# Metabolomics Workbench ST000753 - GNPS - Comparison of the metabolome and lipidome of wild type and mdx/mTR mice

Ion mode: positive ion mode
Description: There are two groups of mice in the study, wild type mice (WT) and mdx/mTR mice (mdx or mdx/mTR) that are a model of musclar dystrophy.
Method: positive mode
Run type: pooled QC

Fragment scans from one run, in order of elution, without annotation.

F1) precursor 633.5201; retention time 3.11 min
mz 59.0640 abund 8, mz 103.0857 abund 1, mz 289.1352 abund 1, mz 351.1937 abund 1, mz 353.1983 abund 3, mz 573.2759 abund 1, mz 597.4464 abund 2, mz 615.4645 abund 2, mz 616.1895 abund 2, mz 616.4050 abund 1, mz 633.5170 abund 100

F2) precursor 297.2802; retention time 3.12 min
mz 69.0701 abund 3, mz 95.0863 abund 3, mz 121.0338 abund 3, mz 122.0285 abund 3, mz 149.0230 abund 100, mz 150.0271 abund 94, mz 151.1501 abund 2, mz 205.0819 abund 8, mz 206.0887 abund 24, mz 247.2385 abund 3, mz 261.2506 abund 4, mz 279.1552 abund 6, mz 279.2316 abund 5, mz 279.2639 abund 6, mz 280.1642 abund 36, mz 297.2758 abund 16

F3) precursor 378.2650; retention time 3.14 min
mz 83.0868 abund 21, mz 100.1132 abund 100, mz 149.0209 abund 9, mz 151.1006 abund 20, mz 189.1281 abund 2, mz 262.0605 abund 9, mz 343.1909 abund 13, mz 361.2812 abund 24, mz 361.3173 abund 21, mz 361.3304 abund 66, mz 378.2642 abund 93

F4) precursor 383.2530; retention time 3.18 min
mz 301.1398 abund 6, mz 323.2264 abund 100, mz 341.2370 abund 3, mz 383.2538 abund 78

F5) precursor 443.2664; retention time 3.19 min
mz 309.2103 abund 54, mz 323.2263 abund 100, mz 324.2298 abund 2, mz 341.2371 abund 4, mz 383.2497 abund 36, mz 426.3704 abund 2, mz 443.2672 abund 80

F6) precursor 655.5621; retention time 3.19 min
mz 59.0624 abund 8, mz 301.1425 abund 2, mz 338.0282 abund 2, mz 526.1822 abund 9, mz 581.2633 abund 6, mz 582.2408 abund 14, mz 582.2686 abund 5, mz 614.4938 abund 2, mz 614.5396 abund 2, mz 638.3088 abund 100, mz 655.5579 abund 79

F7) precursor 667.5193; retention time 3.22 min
mz 301.1416 abund 1, mz 309.2087 abund 15, mz 323.2253 abund 17, mz 383.2387 abund 3, mz 607.4959 abund 13, mz 665.3846 abund 1, mz 667.5159 abund 100

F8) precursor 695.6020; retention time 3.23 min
mz 59.0622 abund 2, mz 351.3079 abund 100, mz 579.5251 abund 2, mz 580.5405 abund 16, mz 635.4590 abund 7, mz 695.6033 abund 38

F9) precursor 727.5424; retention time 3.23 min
mz 309.2085 abund 12, mz 323.2267 abund 5, mz 383.2501 abund 5, mz 443.2637 abund 18, mz 607.4943 abund 9, mz 667.5197 abund 100, mz 727.5388 abund 12

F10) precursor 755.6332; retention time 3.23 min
mz 59.0628 abund 8, mz 219.1780 abund 1, mz 329.2423 abund 8, mz 411.2375 abund 7, mz 411.2599 abund 8, mz 449.3323 abund 1, mz 471.2406 abund 2, mz 471.3049 abund 7, mz 477.3899 abund 2, mz 667.5396 abund 7, mz 675.5129 abund 3, mz 695.4766 abund 2, mz 695.4946 abund 11, mz 695.5331 abund 5, mz 755.6333 abund 100

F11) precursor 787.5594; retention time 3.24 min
mz 184.0743 abund 18, mz 185.0712 abund 3, mz 309.2086 abund 27, mz 383.2458 abund 12, mz 401.2654 abund 4, mz 443.2656 abund 100, mz 443.3047 abund 10, mz 443.3477 abund 15, mz 443.3641 abund 2, mz 503.1979 abund 5, mz 635.4807 abund 4, mz 653.4989 abund 14, mz 667.4776 abund 3, mz 667.5250 abund 24, mz 705.4653 abund 5, mz 727.4684 abund 8, mz 727.5451 abund 60, mz 785.0394 abund 3

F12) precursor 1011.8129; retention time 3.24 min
mz 309.2124 abund 3, mz 401.2599 abund 2, mz 667.5154 abund 59, mz 727.5415 abund 13, mz 951.7328 abund 3, mz 951.7817 abund 2, mz 1011.8086 abund 100

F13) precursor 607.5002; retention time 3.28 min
mz 59.0630 abund 3, mz 301.1410 abund 100, mz 323.2222 abund 31, mz 329.2419 abund 66, mz 547.2454 abund 3, mz 571.2277 abund 3, mz 572.4445 abund 3, mz 589.4451 abund 3, mz 607.4977 abund 82

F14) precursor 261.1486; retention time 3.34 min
mz 98.9744 abund 100, mz 99.9798 abund 26, mz 140.0041 abund 18, mz 141.0065 abund 46, mz 158.9948 abund 32, mz 159.0298 abund 16, mz 159.9971 abund 22

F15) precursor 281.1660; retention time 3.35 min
mz 121.0256 abund 3, mz 122.0315 abund 3, mz 123.0368 abund 3, mz 149.0226 abund 58, mz 150.0255 abund 78, mz 151.0276 abund 100, mz 161.0335 abund 3, mz 198.1631 abund 3, mz 205.0867 abund 4, mz 206.0892 abund 14, mz 207.0925 abund 22, mz 281.1627 abund 34

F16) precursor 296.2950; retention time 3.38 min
mz 121.0285 abund 3, mz 149.0227 abund 100, mz 205.0850 abund 20, mz 279.1590 abund 25, mz 296.2938 abund 16

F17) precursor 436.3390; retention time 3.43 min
mz 59.0627 abund 3, mz 71.0859 abund 2, mz 113.1331 abund 2, mz 133.0851 abund 2, mz 149.0232 abund 31, mz 167.0350 abund 5, mz 184.0761 abund 1, mz 261.0483 abund 7, mz 279.0588 abund 2, mz 279.1520 abund 16, mz 377.1225 abund 5, mz 377.1351 abund 2, mz 391.2858 abund 48, mz 401.3279 abund 15, mz 419.3244 abund 13, mz 419.3686 abund 6, mz 419.3885 abund 6, mz 436.3439 abund 100

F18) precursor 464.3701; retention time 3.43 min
mz 73.0506 abund 2, mz 74.0969 abund 43, mz 102.1303 abund 2, mz 165.0868 abund 4, mz 207.0280 abund 2, mz 223.0603 abund 5, mz 341.0140 abund 4, mz 341.0328 abund 3, mz 418.3575 abund 2, mz 429.0827 abund 8, mz 429.0988 abund 3, mz 429.3441 abund 3, mz 446.3837 abund 11, mz 447.1041 abund 3, mz 447.1289 abund 2, mz 447.3035 abund 3, mz 447.4020 abund 3, mz 464.3735 abund 100

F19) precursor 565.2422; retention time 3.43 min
mz 59.0654 abund 1, mz 141.0641 abund 3, mz 215.1421 abund 3, mz 223.0469 abund 7, mz 279.1103 abund 3, mz 279.1272 abund 4, mz 281.1281 abund 1, mz 356.0728 abund 3, mz 397.0788 abund 3, mz 453.1196 abund 9, mz 505.0899 abund 1, mz 505.2231 abund 1, mz 505.2771 abund 1, mz 509.1865 abund 25, mz 521.1971 abund 2, mz 548.4269 abund 2, mz 565.2469 abund 100

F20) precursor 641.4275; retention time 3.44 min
mz 59.0681 abund 3, mz 203.1448 abund 3, mz 219.1742 abund 100, mz 251.1447 abund 2, mz 301.1394 abund 25, mz 342.0266 abund 3, mz 361.2255 abund 14, mz 363.2380 abund 13, mz 363.2550 abund 14, mz 363.2921 abund 12, mz 413.2791 abund 5, mz 519.1900 abund 3, mz 581.2509 abund 15, mz 606.2151 abund 7, mz 624.4063 abund 11, mz 624.5491 abund 6, mz 641.4313 abund 63

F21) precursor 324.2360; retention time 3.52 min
mz 69.0715 abund 2, mz 95.0873 abund 1, mz 112.0757 abund 16, mz 123.1169 abund 3, mz 146.0631 abund 11, mz 149.0227 abund 7, mz 179.1777 abund 1, mz 186.0952 abund 1, mz 205.0861 abund 2, mz 242.2446 abund 1, mz 262.2548 abund 1, mz 264.2691 abund 42, mz 266.2832 abund 2, mz 279.0948 abund 1, mz 279.1611 abund 6, mz 289.1747 abund 1, mz 294.2792 abund 17, mz 324.2354 abund 100

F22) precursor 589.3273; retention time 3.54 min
mz 59.0629 abund 11, mz 416.0386 abund 1, mz 554.1401 abund 1, mz 571.4777 abund 1, mz 589.3282 abund 100

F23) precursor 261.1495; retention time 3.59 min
mz 59.0633 abund 6, mz 98.9752 abund 100, mz 99.9804 abund 65, mz 140.0056 abund 48, mz 141.0094 abund 49, mz 158.9947 abund 62, mz 160.0018 abund 62, mz 160.0376 abund 21, mz 198.0777 abund 46, mz 201.0336 abund 35

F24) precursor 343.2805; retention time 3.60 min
mz 59.0643 abund 5, mz 101.0229 abund 6, mz 105.0359 abund 2, mz 113.0594 abund 2, mz 119.0343 abund 8, mz 127.0809 abund 2, mz 163.0732 abund 9, mz 163.0829 abund 9, mz 189.1668 abund 3, mz 298.3084 abund 7, mz 301.1400 abund 14, mz 301.1500 abund 8, mz 301.1833 abund 2, mz 302.1124 abund 2, mz 302.1421 abund 100, mz 326.3123 abund 4

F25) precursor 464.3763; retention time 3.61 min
mz 74.0980 abund 43, mz 87.0428 abund 2, mz 88.1178 abund 5, mz 165.0909 abund 36, mz 165.1111 abund 2, mz 181.0227 abund 2, mz 205.1263 abund 5, mz 341.0187 abund 7, mz 343.0186 abund 2, mz 391.2888 abund 3, mz 429.0883 abund 12, mz 429.3672 abund 38, mz 446.3694 abund 2, mz 447.1184 abund 4, mz 447.2763 abund 11, mz 447.2956 abund 15, mz 447.3878 abund 4, mz 464.3736 abund 100

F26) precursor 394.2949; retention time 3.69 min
mz 57.0789 abund 2, mz 72.0908 abund 2, mz 102.1202 abund 2, mz 116.1397 abund 3, mz 149.0217 abund 14, mz 150.0249 abund 12, mz 151.0277 abund 22, mz 152.0308 abund 8, mz 168.0328 abund 3, mz 168.0425 abund 4, mz 169.0372 abund 12, mz 170.0343 abund 3, mz 195.1181 abund 2, mz 262.1460 abund 3, mz 282.1743 abund 8, mz 377.2647 abund 4, mz 377.3232 abund 17, mz 394.2996 abund 100

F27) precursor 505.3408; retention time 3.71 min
mz 59.0620 abund 100, mz 115.1267 abund 16, mz 119.0835 abund 5, mz 146.0865 abund 6, mz 149.0217 abund 6, mz 301.1246 abund 17, mz 392.2813 abund 30, mz 488.2867 abund 44, mz 496.8807 abund 33, mz 503.7836 abund 22

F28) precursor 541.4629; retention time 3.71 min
mz 59.0622 abund 6, mz 133.0646 abund 5, mz 165.0860 abund 4, mz 191.1077 abund 16, mz 253.0960 abund 7, mz 262.9773 abund 2, mz 390.2725 abund 18, mz 481.3301 abund 8, mz 524.3644 abund 15, mz 524.4059 abund 32, mz 541.4586 abund 100

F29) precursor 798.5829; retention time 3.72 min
mz 149.0219 abund 17, mz 167.0326 abund 5, mz 184.0715 abund 3, mz 261.1497 abund 4, mz 279.1571 abund 7, mz 391.2831 abund 100, mz 408.3139 abund 4, mz 780.5529 abund 14, mz 798.5751 abund 31

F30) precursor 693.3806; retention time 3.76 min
mz 59.0627 abund 3, mz 301.1401 abund 4, mz 302.1407 abund 5, mz 303.1492 abund 4, mz 413.2668 abund 9, mz 414.2688 abund 18, mz 415.2725 abund 17, mz 633.3176 abund 1, mz 633.4423 abund 1, mz 693.3823 abund 100

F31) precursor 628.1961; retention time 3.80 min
mz 207.0316 abund 5, mz 223.0629 abund 26, mz 241.0734 abund 4, mz 266.9990 abund 16, mz 281.0505 abund 18, mz 297.0822 abund 9, mz 341.0179 abund 17, mz 355.0702 abund 85, mz 371.1011 abund 100, mz 389.1099 abund 3, mz 429.0887 abund 17, mz 445.1200 abund 30, mz 593.1534 abund 10, mz 611.1673 abund 7, mz 628.1945 abund 66

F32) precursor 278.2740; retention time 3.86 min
mz 89.0563 abund 3, mz 98.9743 abund 25, mz 125.0578 abund 6, mz 135.0459 abund 3, mz 149.0220 abund 100, mz 154.0066 abund 5, mz 158.0127 abund 64, mz 205.0864 abund 32, mz 205.0988 abund 7, mz 218.0417 abund 7, mz 218.0700 abund 11, mz 237.0806 abund 6, mz 243.1185 abund 9, mz 243.1299 abund 15, mz 261.1779 abund 11, mz 261.2269 abund 5, mz 261.2429 abund 5, mz 261.2600 abund 3

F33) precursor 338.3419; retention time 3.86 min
mz 55.0609 abund 3, mz 59.0619 abund 52, mz 60.0645 abund 16, mz 60.0824 abund 15, mz 84.0815 abund 2, mz 111.1150 abund 4, mz 125.1304 abund 2, mz 226.2243 abund 2, mz 256.2658 abund 18, mz 278.2876 abund 7, mz 279.1547 abund 3, mz 280.0972 abund 5, mz 280.1732 abund 2, mz 303.2764 abund 3, mz 303.3083 abund 3, mz 308.2982 abund 4, mz 321.3284 abund 4, mz 338.3446 abund 100

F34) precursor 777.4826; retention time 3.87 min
mz 163.1094 abund 4, mz 179.1054 abund 13, mz 217.1622 abund 4, mz 219.1721 abund 40, mz 306.1008 abund 3, mz 468.2033 abund 3, mz 468.2198 abund 3, mz 468.2310 abund 3, mz 524.2758 abund 22, mz 592.2669 abund 9, mz 592.2945 abund 3, mz 648.3308 abund 32, mz 686.3615 abund 2, mz 704.3879 abund 11, mz 742.4552 abund 6, mz 759.4882 abund 8, mz 759.5519 abund 3, mz 777.4861 abund 100

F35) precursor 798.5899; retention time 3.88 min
mz 149.0231 abund 12, mz 167.0340 abund 6, mz 184.0728 abund 4, mz 261.1497 abund 3, mz 279.1594 abund 7, mz 391.2823 abund 100, mz 408.3090 abund 5, mz 780.5551 abund 21

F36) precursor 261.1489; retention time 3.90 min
mz 98.9751 abund 100, mz 99.9763 abund 14, mz 139.9942 abund 33, mz 140.0068 abund 32, mz 140.0163 abund 25, mz 141.0025 abund 80, mz 142.0276 abund 25, mz 158.9874 abund 35, mz 159.9931 abund 53, mz 160.0331 abund 75, mz 201.0263 abund 40, mz 201.0593 abund 50, mz 220.0511 abund 21

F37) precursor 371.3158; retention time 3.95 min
mz 57.0724 abund 5, mz 59.0632 abund 24, mz 71.0869 abund 6, mz 88.1099 abund 4, mz 101.0593 abund 11, mz 111.0447 abund 19, mz 129.0539 abund 60, mz 147.0648 abund 18, mz 241.1806 abund 20, mz 259.1880 abund 25, mz 266.9975 abund 10, mz 268.2597 abund 4, mz 268.9766 abund 4, mz 311.2901 abund 7, mz 326.3283 abund 5, mz 354.3440 abund 27, mz 355.0682 abund 20, mz 371.3174 abund 100

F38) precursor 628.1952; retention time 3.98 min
mz 207.0318 abund 4, mz 223.0634 abund 23, mz 241.0723 abund 4, mz 267.0001 abund 12, mz 281.0521 abund 15, mz 297.0837 abund 8, mz 341.0188 abund 15, mz 355.0689 abund 86, mz 371.1002 abund 100, mz 389.1114 abund 2, mz 429.0894 abund 14, mz 445.1205 abund 27, mz 593.1588 abund 10, mz 611.1734 abund 6, mz 628.1927 abund 84

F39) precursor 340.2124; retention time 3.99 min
mz 69.0722 abund 1, mz 83.0915 abund 1, mz 128.0527 abund 12, mz 160.0188 abund 1, mz 160.0304 abund 1, mz 162.0385 abund 4, mz 212.2094 abund 1, mz 305.2800 abund 1, mz 322.3272 abund 1, mz 323.1906 abund 1, mz 323.2317 abund 1, mz 340.2083 abund 100

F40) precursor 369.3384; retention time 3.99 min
mz 57.0738 abund 5, mz 59.0618 abund 39, mz 83.0889 abund 7, mz 85.0646 abund 23, mz 85.0748 abund 7, mz 88.1134 abund 25, mz 95.0857 abund 5, mz 109.1063 abund 11, mz 123.1186 abund 8, mz 137.1308 abund 4, mz 164.9546 abund 7, mz 199.9614 abund 7, mz 324.3105 abund 30, mz 324.3294 abund 53, mz 324.3436 abund 18, mz 337.3170 abund 19, mz 351.2069 abund 36, mz 369.3355 abund 100

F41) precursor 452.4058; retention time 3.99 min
mz 59.0617 abund 4, mz 107.0849 abund 2, mz 149.0222 abund 3, mz 149.1329 abund 2, mz 155.1375 abund 2, mz 174.1425 abund 2, mz 191.1760 abund 2, mz 261.9811 abund 2, mz 265.2541 abund 3, mz 301.2498 abund 3, mz 319.2671 abund 3, mz 399.3330 abund 3, mz 399.3568 abund 4, mz 417.2415 abund 5, mz 417.3727 abund 100, mz 435.3573 abund 3, mz 435.3833 abund 63, mz 452.4025 abund 23

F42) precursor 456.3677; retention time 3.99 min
mz 111.1225 abund 4, mz 127.0716 abund 5, mz 167.1794 abund 4, mz 315.3017 abund 14, mz 333.3166 abund 21, mz 335.3307 abund 5, mz 351.3270 abund 34, mz 361.3025 abund 13, mz 389.3436 abund 8, mz 396.2807 abund 8, mz 407.3566 abund 11, mz 414.2642 abund 11, mz 415.2728 abund 55, mz 421.3319 abund 12, mz 421.3682 abund 5, mz 421.3980 abund 9, mz 439.3453 abund 100, mz 456.3709 abund 59

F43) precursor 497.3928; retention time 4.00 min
mz 59.0622 abund 88, mz 88.1137 abund 11, mz 184.0737 abund 64, mz 185.0738 abund 30, mz 377.1312 abund 30, mz 377.1901 abund 13, mz 415.2752 abund 100, mz 437.3057 abund 26, mz 437.3966 abund 14, mz 444.3922 abund 11, mz 462.3614 abund 15, mz 462.3882 abund 25, mz 462.4152 abund 15, mz 479.3272 abund 54, mz 479.4235 abund 19, mz 479.4358 abund 19, mz 480.3956 abund 15, mz 480.4447 abund 15

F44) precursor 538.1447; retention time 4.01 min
mz 207.0316 abund 53, mz 223.0639 abund 100, mz 281.0499 abund 96, mz 283.0419 abund 4, mz 297.0811 abund 22, mz 297.0949 abund 5, mz 299.0648 abund 28, mz 326.9631 abund 13, mz 326.9900 abund 4, mz 400.9771 abund 4, mz 415.0375 abund 17, mz 431.0760 abund 6, mz 452.8643 abund 3, mz 503.0944 abund 9, mz 503.1179 abund 9, mz 521.1079 abund 45, mz 521.1456 abund 19, mz 538.1415 abund 71

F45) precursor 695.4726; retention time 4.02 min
mz 163.1126 abund 2, mz 219.1743 abund 61, mz 242.1165 abund 5, mz 407.2600 abund 2, mz 413.2600 abund 3, mz 415.2783 abund 3, mz 460.2790 abund 2, mz 460.2955 abund 3, mz 579.5323 abund 3, mz 580.5372 abund 87, mz 597.4207 abund 5, mz 622.3709 abund 3, mz 622.4056 abund 2, mz 635.3778 abund 2, mz 678.4452 abund 34, mz 678.4752 abund 5, mz 695.4800 abund 100

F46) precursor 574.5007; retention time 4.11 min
mz 135.1142 abund 3, mz 149.0215 abund 34, mz 177.1630 abund 3, mz 205.0850 abund 24, mz 219.2123 abund 6, mz 237.2233 abund 5, mz 277.2178 abund 6, mz 279.1603 abund 77, mz 321.3194 abund 5, mz 339.3173 abund 3, mz 401.4121 abund 7, mz 419.4248 abund 21, mz 437.4386 abund 58, mz 465.4349 abund 24, mz 521.4508 abund 10, mz 539.4567 abund 21, mz 556.4650 abund 3, mz 557.4656 abund 100

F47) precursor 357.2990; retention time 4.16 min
mz 59.0636 abund 8, mz 83.0533 abund 6, mz 97.0643 abund 9, mz 101.0619 abund 5, mz 111.0396 abund 5, mz 111.0494 abund 9, mz 115.0747 abund 16, mz 129.0603 abund 18, mz 129.0817 abund 5, mz 143.0687 abund 19, mz 256.1684 abund 7, mz 296.9539 abund 4, mz 325.2700 abund 26, mz 325.2847 abund 10, mz 338.9724 abund 6, mz 340.2039 abund 8, mz 340.3422 abund 83, mz 357.2985 abund 100

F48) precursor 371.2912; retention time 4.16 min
mz 55.0580 abund 2, mz 57.0729 abund 3, mz 59.0618 abund 3, mz 71.0865 abund 5, mz 83.0499 abund 4, mz 101.0607 abund 17, mz 111.0442 abund 28, mz 129.0546 abund 100, mz 147.0643 abund 27, mz 241.1794 abund 25, mz 259.1890 abund 33, mz 354.3483 abund 2

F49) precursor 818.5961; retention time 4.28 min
mz 184.0727 abund 10, mz 759.4607 abund 1, mz 800.5803 abund 19, mz 818.5906 abund 100

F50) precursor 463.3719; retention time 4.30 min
mz 59.0627 abund 3, mz 97.1043 abund 1, mz 139.0808 abund 3, mz 167.0692 abund 1, mz 263.1663 abund 2, mz 301.2840 abund 3, mz 334.1881 abund 2, mz 347.3341 abund 3, mz 375.3297 abund 1, mz 403.3219 abund 2, mz 417.3840 abund 3, mz 427.3623 abund 1, mz 430.0918 abund 1, mz 431.3496 abund 4, mz 445.3577 abund 8, mz 445.3862 abund 11, mz 446.1313 abund 2, mz 463.3740 abund 100

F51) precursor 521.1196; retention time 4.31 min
mz 59.0649 abund 4, mz 207.0315 abund 48, mz 223.0629 abund 83, mz 225.0372 abund 3, mz 280.1533 abund 6, mz 281.0495 abund 100, mz 297.0776 abund 16, mz 299.0587 abund 19, mz 299.0717 abund 3, mz 341.0189 abund 12, mz 503.0971 abund 7, mz 503.1139 abund 11, mz 504.3131 abund 9, mz 521.1147 abund 62

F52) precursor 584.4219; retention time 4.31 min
mz 88.1124 abund 7, mz 160.0868 abund 15, mz 286.1909 abund 20, mz 306.2061 abund 9, mz 412.3058 abund 8, mz 438.3223 abund 8, mz 475.0111 abund 6, mz 504.3555 abund 44, mz 504.3860 abund 3, mz 524.3096 abund 3, mz 540.0634 abund 12, mz 549.4321 abund 28, mz 566.4058 abund 3, mz 566.4729 abund 19, mz 567.4459 abund 31, mz 584.4170 abund 100

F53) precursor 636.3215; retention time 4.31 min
mz 522.9332 abund 3, mz 563.2392 abund 3, mz 589.2727 abund 14, mz 619.2953 abund 100, mz 619.4377 abund 3, mz 636.3140 abund 16

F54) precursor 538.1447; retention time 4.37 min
mz 207.0316 abund 37, mz 223.0634 abund 100, mz 225.0431 abund 3, mz 281.0512 abund 90, mz 297.0832 abund 14, mz 299.0616 abund 20, mz 415.0386 abund 3, mz 503.1094 abund 11, mz 521.1194 abund 50, mz 538.1457 abund 49

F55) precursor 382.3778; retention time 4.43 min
mz 59.0622 abund 47, mz 88.1150 abund 4, mz 102.0930 abund 3, mz 102.1303 abund 11, mz 103.1311 abund 7, mz 104.1422 abund 2, mz 149.0225 abund 1, mz 149.1328 abund 3, mz 195.1684 abund 1, mz 295.1880 abund 4, mz 322.1712 abund 4, mz 324.3282 abund 5, mz 347.2958 abund 4, mz 364.3492 abund 2, mz 364.3761 abund 4, mz 365.3170 abund 2, mz 365.3371 abund 27, mz 382.3779 abund 100

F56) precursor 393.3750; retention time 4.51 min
mz 57.0724 abund 4, mz 71.0858 abund 5, mz 72.0880 abund 3, mz 109.1006 abund 15, mz 113.1308 abund 4, mz 114.1374 abund 3, mz 121.0270 abund 3, mz 149.0221 abund 100, mz 150.0255 abund 89, mz 151.0278 abund 60, mz 167.0296 abund 10, mz 168.0348 abund 12, mz 169.0395 abund 9, mz 263.1476 abund 3, mz 280.1612 abund 12, mz 281.1619 abund 6, mz 281.1763 abund 7, mz 393.3731 abund 41

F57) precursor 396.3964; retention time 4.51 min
mz 59.0622 abund 83, mz 118.1224 abund 4, mz 351.3530 abund 2, mz 379.3582 abund 9, mz 396.3953 abund 100

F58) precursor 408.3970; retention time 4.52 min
mz 71.0872 abund 4, mz 113.1332 abund 4, mz 149.0226 abund 95, mz 167.0335 abund 15, mz 261.1478 abund 5, mz 279.1594 abund 13, mz 391.2834 abund 100, mz 391.3445 abund 3, mz 408.3977 abund 3

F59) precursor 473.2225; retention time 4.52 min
mz 147.0201 abund 10, mz 147.1168 abund 3, mz 165.0314 abund 4, mz 210.9922 abund 3, mz 229.0018 abund 4, mz 305.0337 abund 5, mz 361.0961 abund 11, mz 417.1593 abund 100, mz 473.2222 abund 51

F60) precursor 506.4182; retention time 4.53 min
mz 88.1127 abund 48, mz 116.0728 abund 4, mz 147.0182 abund 3, mz 165.0285 abund 3, mz 254.9774 abund 2, mz 321.0327 abund 9, mz 334.2391 abund 4, mz 377.0876 abund 19, mz 377.1025 abund 12, mz 377.1839 abund 4, mz 433.1535 abund 21, mz 433.2441 abund 5, mz 446.3714 abund 3, mz 489.2092 abund 26, mz 489.2461 abund 6, mz 489.3015 abund 21, mz 489.3395 abund 3, mz 506.4139 abund 100
